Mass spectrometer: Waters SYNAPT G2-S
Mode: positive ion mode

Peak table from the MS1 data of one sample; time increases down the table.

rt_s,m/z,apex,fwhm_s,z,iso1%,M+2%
727,421.146,3.7e2,176,-,-,-
727,149.108,3.2e2,104,-,-,-
732,631.109,2.5e3,21,-,-,-
732,633.113,1.3e3,13,-,-,-
732,373.121,8.0e2,31,-,-,-
732,151.087,4.8e2,132,-,-,-
732,313.166,3.5e2,59,-,-,-
732,261.075,2.7e2,24,-,-,-
732,776.795,2.4e2,44,-,-,-
732,192.150,2.1e2,28,-,-,-
735,164.144,3.9e2,189,-,-,-
735,178.099,3.5e2,136,-,-,-
735,389.096,3.3e2,28,-,-,-
735,168.115,3.1e2,48,-,-,-
735,228.232,3.0e2,28,-,-,-
735,192.175,2.6e2,76,-,-,-
735,165.049,2.4e2,72,-,-,-
735,719.519,2.4e2,20,-,-,-
735,227.955,2.4e2,67,-,-,-
735,317.139,2.3e2,28,-,-,-
735,192.141,1.5e2,41,-,-,-
740,165.102,4.0e2,59,-,-,-
740,167.119,3.8e2,80,-,-,-
740,724.781,3.7e2,127,-,-,-
740,165.139,3.3e2,92,-,-,-
740,329.230,2.8e2,56,-,-,-
740,376.261,2.4e2,40,-,-,-
740,128.954,1.9e2,31,-,-,-
743,226.159,5.2e2,56,-,-,-
743,355.152,3.9e2,23,-,-,-
743,399.251,2.6e2,59,-,-,-
743,134.097,2.5e2,104,-,-,-
743,121.077,2.5e2,48,-,-,-
743,166.134,2.2e2,52,-,-,-
747,138.092,4.0e2,112,-,-,-
747,179.118,3.9e2,80,-,-,-
747,373.220,3.9e2,100,-,-,-
752,705.130,1.3e3,20,1,73,64
752,537.354,9.3e2,16,-,-,-
752,289.153,3.7e2,67,-,-,-
752,449.199,3.5e2,72,-,-,-
752,180.102,3.1e2,56,-,-,-
752,202.134,2.4e2,43,-,-,-
752,182.191,2.2e2,44,-,-,-
755,167.079,3.4e2,61,-,-,-
755,245.116,2.6e2,35,-,-,-
755,327.251,2.3e2,31,-,-,-
760,350.253,3.7e2,97,-,-,-
760,206.129,2.8e2,56,-,-,-
760,454.833,2.4e2,44,-,-,-
763,273.167,3.0e3,240,-,-,-
763,245.101,1.0e3,84,-,-,-
763,139.123,4.6e2,176,-,-,-
763,347.131,3.7e2,67,-,-,-
763,221.163,2.8e2,28,-,-,-
763,302.077,2.4e2,76,-,-,-
768,701.408,2.4e3,15,-,-,-
768,125.108,1.5e3,217,-,-,-
768,104.071,3.8e2,60,-,-,-
768,159.101,3.3e2,56,-,-,-
768,156.082,2.9e2,23,-,-,-
768,171.063,2.7e2,28,-,-,-
768,250.177,2.6e2,28,-,-,-
768,333.335,2.4e2,33,-,-,-
768,350.265,2.0e2,64,-,-,-
771,357.145,5.6e2,56,-,-,-
771,285.204,4.7e2,112,-,-,-
771,147.093,4.5e2,28,-,-,-
771,289.069,4.2e2,68,-,-,-
771,218.129,3.8e2,28,-,-,-
771,666.816,3.3e2,40,-,-,-
771,145.106,3.2e2,89,-,-,-
771,172.112,3.0e2,92,-,-,-
771,181.110,2.9e2,36,-,-,-
771,413.322,2.6e2,59,-,-,-
771,168.114,2.6e2,15,-,-,-
771,313.161,2.4e2,24,-,-,-
779,279.094,1.7e3,248,-,-,-
779,381.111,5.4e2,53,-,-,-
779,359.204,3.2e2,92,-,-,-
779,373.120,2.7e2,16,-,-,-
779,312.260,2.1e2,36,-,-,-
783,354.284,7.6e2,137,-,-,-
783,130.066,7.1e2,28,-,-,-
783,164.119,6.6e2,92,-,-,-
783,301.141,6.4e2,28,-,-,-
783,124.076,3.0e2,92,-,-,-
788,138.103,1.1e3,236,-,-,-
788,166.098,8.9e2,241,-,-,-
788,139.915,5.9e2,40,-,-,-
788,401.140,3.7e2,25,-,-,-
788,400.219,3.4e2,53,-,-,-
788,333.150,3.4e2,64,-,-,-
788,817.656,3.1e2,64,-,-,-
788,551.655,3.1e2,21,-,-,-
788,352.103,2.8e2,40,-,-,-
791,102.128,2.5e3,17,-,-,-
791,232.897,2.2e3,48,-,-,-
791,368.871,1.6e3,17,-,-,-
791,248.871,1.4e3,45,-,-,-
